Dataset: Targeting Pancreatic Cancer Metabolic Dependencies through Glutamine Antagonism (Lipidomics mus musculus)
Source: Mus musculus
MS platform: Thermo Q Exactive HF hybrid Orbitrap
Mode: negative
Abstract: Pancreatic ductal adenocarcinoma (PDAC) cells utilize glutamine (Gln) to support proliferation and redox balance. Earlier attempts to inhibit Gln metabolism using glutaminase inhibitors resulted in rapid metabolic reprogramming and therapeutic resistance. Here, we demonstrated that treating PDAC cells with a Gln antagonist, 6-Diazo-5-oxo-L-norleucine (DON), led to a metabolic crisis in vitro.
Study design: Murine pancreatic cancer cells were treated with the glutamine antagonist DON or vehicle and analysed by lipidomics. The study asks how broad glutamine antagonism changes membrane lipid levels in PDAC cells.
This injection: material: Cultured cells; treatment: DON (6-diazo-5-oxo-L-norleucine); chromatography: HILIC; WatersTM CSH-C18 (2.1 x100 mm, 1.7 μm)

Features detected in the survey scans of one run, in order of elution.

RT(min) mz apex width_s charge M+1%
15.58 707.5944 2.5e6 6 1 46
15.58 704.6201 1.3e6 6 1 48
15.58 680.5754 1.1e6 6 - -
15.58 690.6042 4.3e5 6 1 52
15.58 699.5782 3.8e5 6 1 44
15.58 644.5988 1.3e5 6 - -
15.58 728.6313 1.2e5 6 1 43
15.58 804.5820 1.1e5 6 1 60
15.58 675.5338 1.0e5 6 - -
15.58 702.5530 9.0e4 6 - -
15.58 685.5624 8.8e4 6 1 54
15.60 681.5790 1.4e6 7 1 38
15.60 678.6047 6.3e5 7 1 50
15.60 654.5603 5.2e5 7 - -
15.60 664.5890 2.1e5 7 1 47
15.60 618.5832 7.0e4 6 1 38
15.62 859.6915 3.7e5 5 1 47
15.62 656.5558 1.4e5 10 1 46
15.64 527.4468 1.8e5 11 1 35
15.66 834.6605 1.6e5 6 1 46
15.66 705.5684 1.5e5 5 1 49
15.68 860.6757 2.5e5 8 1 59
15.71 844.6892 1.4e5 7 1 46
15.71 886.6914 9.9e4 8 1 64
15.71 847.6638 9.9e4 5 1 41
15.71 820.6441 9.8e4 8 1 45
15.73 683.5949 2.2e5 16 1 41
15.73 680.6206 1.2e5 16 1 43
15.75 657.5791 1.2e5 7 - -
15.77 709.6105 3.0e5 12 - -
15.77 654.5797 2.1e5 8 1 39
15.77 706.6361 1.5e5 12 - -
15.77 756.5919 1.1e5 7 1 48
15.77 651.6052 9.4e4 8 1 43
15.77 727.6215 6.8e4 5 - -
15.80 695.5950 3.6e5 6 1 45
15.80 692.6204 2.1e5 6 1 49
15.80 749.5885 2.0e5 5 1 54
15.80 668.5761 1.4e5 5 - -
15.80 856.6893 1.0e5 5 - -
